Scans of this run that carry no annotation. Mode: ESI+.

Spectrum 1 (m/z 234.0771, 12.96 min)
| m/z | rel. int. |
|---|---|
| 88.0225 | 2 |
| 112.0742 | 28 |
| 121.0851 | 2 |
| 128.9541 | 4 |
| 130.0422 | 2 |
| 144.9935 | 100 |
| 163.0028 | 3 |
| 177.9003 | 3 |
| 218.9632 | 3 |
| 234.0773 | 63 |

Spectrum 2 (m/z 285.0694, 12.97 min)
| m/z | rel. int. |
|---|---|
| 75.9564 | 3 |
| 257.0748 | 13 |
| 285.0699 | 100 |

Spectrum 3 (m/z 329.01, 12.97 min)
| m/z | rel. int. |
|---|---|
| 98.9849 | 100 |
| 117.0275 | 3 |
| 174.9927 | 32 |
| 176.9901 | 17 |
| 252.9987 | 13 |
| 303.3659 | 4 |

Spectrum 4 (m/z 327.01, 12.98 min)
| m/z | rel. int. |
|---|---|
| 57.0271 | 3 |
| 78.9185 | 3 |
| 98.9850 | 100 |
| 112.0663 | 3 |
| 174.9924 | 50 |
| 251.0006 | 15 |

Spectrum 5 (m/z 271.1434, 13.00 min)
| m/z | rel. int. |
|---|---|
| 58.9611 | 2 |
| 60.0567 | 11 |
| 201.0568 | 2 |
| 212.0959 | 100 |
| 271.1436 | 3 |

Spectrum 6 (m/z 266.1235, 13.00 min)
| m/z | rel. int. |
|---|---|
| 86.0610 | 3 |
| 87.0449 | 2 |
| 97.0288 | 1 |
| 98.0609 | 5 |
| 104.0714 | 3 |
| 116.0713 | 4 |
| 128.0706 | 1 |
| 182.0819 | 5 |
| 194.0816 | 2 |
| 212.0929 | 2 |
| 230.1031 | 14 |
| 248.1136 | 100 |
| 249.1172 | 7 |
| 266.1242 | 27 |

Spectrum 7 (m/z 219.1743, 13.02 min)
| m/z | rel. int. |
|---|---|
| 69.0127 | 2 |
| 75.9575 | 2 |
| 85.0289 | 2 |
| 128.8621 | 2 |
| 175.1196 | 4 |
| 184.0968 | 2 |
| 203.1436 | 3 |
| 205.1601 | 3 |
| 219.1751 | 100 |

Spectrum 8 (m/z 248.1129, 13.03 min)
| m/z | rel. int. |
|---|---|
| 69.0347 | 1 |
| 75.9736 | 1 |
| 86.0610 | 10 |
| 87.0450 | 6 |
| 97.0294 | 2 |
| 98.0607 | 11 |
| 104.0715 | 5 |
| 116.0714 | 9 |
| 127.0408 | 1 |
| 128.0712 | 5 |
| 144.0664 | 1 |
| 164.0719 | 1 |
| 182.0818 | 10 |
| 194.0826 | 4 |
| 212.0923 | 4 |
| 230.1032 | 27 |
| 248.1136 | 100 |

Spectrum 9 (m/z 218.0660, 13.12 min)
| m/z | rel. int. |
|---|---|
| 77.9599 | 2 |
| 111.0445 | 4 |
| 154.0503 | 4 |
| 155.0712 | 8 |
| 156.0749 | 3 |
| 158.0455 | 3 |
| 173.0811 | 9 |
| 175.1192 | 12 |
| 182.0453 | 15 |
| 200.0560 | 69 |
| 218.0666 | 100 |

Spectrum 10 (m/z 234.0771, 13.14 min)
| m/z | rel. int. |
|---|---|
| 73.0667 | 4 |
| 89.8939 | 4 |
| 112.0740 | 46 |
| 144.9934 | 100 |
| 234.0777 | 81 |

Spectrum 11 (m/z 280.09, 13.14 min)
| m/z | rel. int. |
|---|---|
| 57.0711 | 5 |
| 88.9513 | 3 |
| 149.0238 | 75 |
| 150.0274 | 8 |
| 200.0566 | 24 |
| 218.0668 | 100 |
| 219.0701 | 3 |

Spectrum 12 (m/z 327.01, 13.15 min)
| m/z | rel. int. |
|---|---|
| 56.0097 | 2 |
| 98.9850 | 100 |
| 115.0911 | 4 |
| 174.9927 | 52 |
| 208.0595 | 14 |
| 225.0835 | 3 |
| 251.0013 | 21 |
| 309.1073 | 45 |

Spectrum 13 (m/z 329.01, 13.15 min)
| m/z | rel. int. |
|---|---|
| 89.0559 | 3 |
| 98.1309 | 3 |
| 98.9850 | 100 |
| 107.9846 | 3 |
| 116.1486 | 3 |
| 170.1115 | 4 |
| 174.9932 | 34 |
| 176.9895 | 21 |
| 251.0002 | 4 |
| 252.9977 | 6 |
| 292.9631 | 4 |

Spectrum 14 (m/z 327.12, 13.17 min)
| m/z | rel. int. |
|---|---|
| 69.9506 | 3 |
| 72.0353 | 2 |
| 98.0930 | 2 |
| 98.9851 | 85 |
| 141.9698 | 3 |
| 174.9932 | 46 |
| 188.2157 | 2 |
| 208.0592 | 12 |
| 225.0857 | 5 |
| 241.9928 | 2 |
| 251.0010 | 16 |
| 251.7569 | 3 |
| 309.1068 | 36 |
| 327.1172 | 100 |

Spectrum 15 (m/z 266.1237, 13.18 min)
| m/z | rel. int. |
|---|---|
| 86.0607 | 2 |
| 87.0448 | 1 |
| 98.0608 | 5 |
| 104.0713 | 2 |
| 107.9685 | 1 |
| 116.0715 | 2 |
| 182.0817 | 3 |
| 230.1030 | 17 |
| 248.1138 | 100 |
| 249.1162 | 7 |
| 266.1240 | 28 |

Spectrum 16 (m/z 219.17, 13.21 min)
| m/z | rel. int. |
|---|---|
| 60.0820 | 11 |
| 104.0115 | 11 |
| 200.0566 | 100 |

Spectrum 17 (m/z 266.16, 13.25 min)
| m/z | rel. int. |
|---|---|
| 79.8861 | 2 |
| 98.9753 | 2 |
| 115.9778 | 2 |
| 185.8207 | 3 |
| 205.8227 | 3 |
| 230.1037 | 3 |
| 248.1137 | 62 |
| 249.1179 | 5 |
| 266.1608 | 100 |

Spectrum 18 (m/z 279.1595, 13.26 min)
| m/z | rel. int. |
|---|---|
| 50.0310 | 2 |
| 57.0709 | 9 |
| 71.0865 | 4 |
| 149.0241 | 100 |
| 167.0343 | 10 |
| 170.8226 | 2 |
| 200.0567 | 4 |
| 218.0665 | 31 |
| 256.1933 | 3 |

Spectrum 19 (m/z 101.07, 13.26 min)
| m/z | rel. int. |
|---|---|
| 55.0554 | 12 |
| 56.0506 | 1 |
| 58.0663 | 3 |
| 59.0616 | 100 |
| 60.0455 | 4 |
| 60.0487 | 1 |
| 72.0819 | 4 |
| 74.0610 | 2 |
| 74.0976 | 11 |
| 83.0867 | 16 |
| 84.0902 | 2 |
| 101.0718 | 6 |

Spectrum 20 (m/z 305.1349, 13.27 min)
| m/z | rel. int. |
|---|---|
| 51.9838 | 2 |
| 69.9546 | 2 |
| 111.1181 | 2 |
| 118.1381 | 2 |
| 180.0655 | 3 |
| 186.0769 | 100 |
| 211.1080 | 18 |
| 219.1752 | 14 |
| 220.2334 | 2 |
| 241.1193 | 3 |
| 259.1280 | 2 |
| 269.1142 | 25 |
| 305.1357 | 89 |

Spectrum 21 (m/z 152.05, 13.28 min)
| m/z | rel. int. |
|---|---|
| 58.0663 | 14 |
| 59.0741 | 17 |
| 88.8960 | 2 |
| 134.0609 | 3 |
| 152.0479 | 100 |

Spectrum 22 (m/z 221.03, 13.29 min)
| m/z | rel. int. |
|---|---|
| 62.9829 | 6 |
| 87.9780 | 19 |
| 105.0043 | 10 |
| 117.9883 | 35 |
| 140.0028 | 1 |
| 142.9836 | 4 |
| 158.0125 | 1 |
| 160.9941 | 100 |
| 161.9976 | 1 |
| 221.0275 | 10 |

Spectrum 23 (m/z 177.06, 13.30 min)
| m/z | rel. int. |
|---|---|
| 57.9382 | 2 |
| 59.0504 | 2 |
| 61.0408 | 100 |
| 64.9087 | 2 |
| 74.0247 | 15 |
| 88.0225 | 17 |
| 98.9852 | 11 |
| 100.8936 | 2 |
| 117.0303 | 17 |
| 118.0871 | 7 |
| 134.0562 | 4 |
| 149.0241 | 30 |

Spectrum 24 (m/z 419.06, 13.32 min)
| m/z | rel. int. |
|---|---|
| 71.0866 | 5 |
| 117.9884 | 4 |
| 149.0238 | 2 |
| 160.9940 | 28 |
| 178.0210 | 2 |
| 178.8670 | 1 |
| 212.8327 | 1 |
| 221.0266 | 100 |
| 222.0267 | 2 |
| 277.8246 | 1 |
| 298.9995 | 2 |
| 316.0256 | 2 |
| 359.0312 | 24 |
| 368.7699 | 1 |
| 419.0641 | 29 |

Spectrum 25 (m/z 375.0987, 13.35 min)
| m/z | rel. int. |
|---|---|
| 80.0206 | 1 |
| 83.0226 | 53 |
| 115.9646 | 1 |
| 139.0119 | 20 |
| 157.0759 | 1 |
| 161.0525 | 3 |
| 166.9135 | 1 |
| 172.0686 | 1 |
| 179.0634 | 2 |
| 199.0446 | 100 |
| 215.0744 | 6 |
| 233.0855 | 3 |
| 314.7628 | 1 |

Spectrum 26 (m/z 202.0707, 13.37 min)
| m/z | rel. int. |
|---|---|
| 83.0225 | 11 |
| 87.9781 | 2 |
| 97.9897 | 2 |
| 110.0603 | 3 |
| 114.0554 | 3 |
| 126.0557 | 4 |
| 138.0558 | 22 |
| 156.0659 | 4 |
| 184.0613 | 100 |
| 185.0646 | 5 |
| 202.0717 | 81 |

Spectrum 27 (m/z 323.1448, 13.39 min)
| m/z | rel. int. |
|---|---|
| 65.9337 | 3 |
| 132.0659 | 6 |
| 186.0767 | 71 |
| 190.0540 | 5 |
| 204.0878 | 14 |
| 211.1086 | 67 |
| 269.1142 | 100 |
| 287.1230 | 4 |
| 305.1346 | 37 |
| 323.1465 | 78 |

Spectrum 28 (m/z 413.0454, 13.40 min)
| m/z | rel. int. |
|---|---|
| 94.9962 | 6 |
| 115.8567 | 6 |
| 204.9265 | 8 |
| 225.7539 | 8 |
| 236.9923 | 56 |
| 255.0017 | 55 |
| 292.9821 | 70 |
| 297.0253 | 14 |
| 310.9912 | 9 |
| 353.0138 | 100 |
| 413.0480 | 61 |

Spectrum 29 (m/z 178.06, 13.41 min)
| m/z | rel. int. |
|---|---|
| 61.0408 | 100 |
| 62.0378 | 1 |
| 62.0442 | 3 |
| 74.0247 | 12 |
| 88.0225 | 4 |
| 91.0510 | 1 |
| 117.0302 | 16 |
| 134.0566 | 8 |
| 149.0242 | 2 |

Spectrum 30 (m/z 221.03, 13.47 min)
| m/z | rel. int. |
|---|---|
| 62.9827 | 2 |
| 87.9779 | 19 |
| 105.0043 | 10 |
| 117.9883 | 37 |
| 142.9837 | 5 |
| 160.9940 | 100 |
| 176.0923 | 2 |
| 178.0204 | 1 |
| 221.0267 | 11 |

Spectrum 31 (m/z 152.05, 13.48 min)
| m/z | rel. int. |
|---|---|
| 58.0663 | 17 |
| 59.0741 | 18 |
| 87.0453 | 1 |
| 88.0486 | 2 |
| 89.0609 | 2 |
| 134.0607 | 3 |
| 152.0478 | 100 |

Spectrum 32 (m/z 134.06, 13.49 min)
| m/z | rel. int. |
|---|---|
| 57.0347 | 2 |
| 61.0408 | 82 |
| 74.0247 | 100 |
| 98.0609 | 4 |
| 99.0198 | 9 |
| 116.0713 | 3 |
| 117.0302 | 25 |

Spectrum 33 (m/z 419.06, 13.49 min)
| m/z | rel. int. |
|---|---|
| 71.0865 | 2 |
| 85.1022 | 2 |
| 117.9883 | 4 |
| 149.0241 | 2 |
| 160.9941 | 28 |
| 178.0209 | 2 |
| 182.9753 | 1 |
| 221.0265 | 100 |
| 298.9983 | 1 |
| 316.0250 | 1 |
| 325.1031 | 1 |
| 334.8080 | 1 |
| 359.0307 | 24 |
| 419.0638 | 21 |

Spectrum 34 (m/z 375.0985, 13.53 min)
| m/z | rel. int. |
|---|---|
| 83.0226 | 56 |
| 91.9548 | 2 |
| 134.0439 | 2 |
| 139.0122 | 19 |
| 156.9542 | 2 |
| 161.0529 | 3 |
| 199.0445 | 100 |
| 203.0741 | 3 |
| 212.8320 | 2 |
| 215.0740 | 3 |
| 233.0879 | 2 |
| 268.1816 | 2 |
| 318.2718 | 2 |

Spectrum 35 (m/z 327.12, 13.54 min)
| m/z | rel. int. |
|---|---|
| 98.9850 | 28 |
| 121.8822 | 1 |
| 174.9929 | 15 |
| 223.9084 | 1 |
| 237.0866 | 2 |
| 251.0016 | 5 |
| 281.1116 | 4 |
| 309.1065 | 7 |
| 327.1172 | 100 |

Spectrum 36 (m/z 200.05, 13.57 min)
| m/z | rel. int. |
|---|---|
| 69.0710 | 2 |
| 74.0974 | 9 |
| 83.0226 | 100 |
| 84.0197 | 1 |
| 84.0257 | 2 |
| 96.0066 | 4 |
| 100.0766 | 2 |
| 111.1178 | 2 |
| 139.0120 | 24 |
| 140.0161 | 2 |

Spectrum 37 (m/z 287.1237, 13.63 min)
| m/z | rel. int. |
|---|---|
| 75.0451 | 2 |
| 93.0554 | 15 |
| 111.1179 | 3 |
| 128.9539 | 2 |
| 141.0186 | 3 |
| 185.0927 | 21 |
| 197.0930 | 3 |
| 211.1083 | 78 |
| 212.1109 | 2 |
| 241.1198 | 2 |
| 251.0749 | 2 |
| 269.1140 | 100 |
| 270.1168 | 8 |
| 287.1241 | 4 |

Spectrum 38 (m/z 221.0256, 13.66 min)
| m/z | rel. int. |
|---|---|
| 54.0651 | 2 |
| 62.9828 | 5 |
| 87.9777 | 14 |
| 98.9761 | 2 |
| 105.0043 | 11 |
| 117.9882 | 39 |
| 142.9831 | 3 |
| 158.0130 | 3 |
| 160.9939 | 100 |
| 205.1595 | 3 |
| 221.0266 | 5 |

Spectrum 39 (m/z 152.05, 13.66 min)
| m/z | rel. int. |
|---|---|
| 58.0663 | 16 |
| 59.0741 | 22 |
| 88.0806 | 1 |
| 142.8625 | 2 |
| 152.0477 | 100 |

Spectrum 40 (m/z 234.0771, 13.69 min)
| m/z | rel. int. |
|---|---|
| 76.0634 | 3 |
| 89.0454 | 2 |
| 112.0740 | 31 |
| 128.9541 | 3 |
| 144.9936 | 100 |
| 234.0777 | 75 |

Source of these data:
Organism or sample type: Sphingomonas_sp
Mass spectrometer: Q Exactive
Preparation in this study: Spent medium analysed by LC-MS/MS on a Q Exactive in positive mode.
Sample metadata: method: Q Exactive, positive mode, LC-MS/MS; treatment: bacterial isolate incubation in plant exudates; strain: URHD0057; material: spent medium
Project: Avena isolates exudates uptake
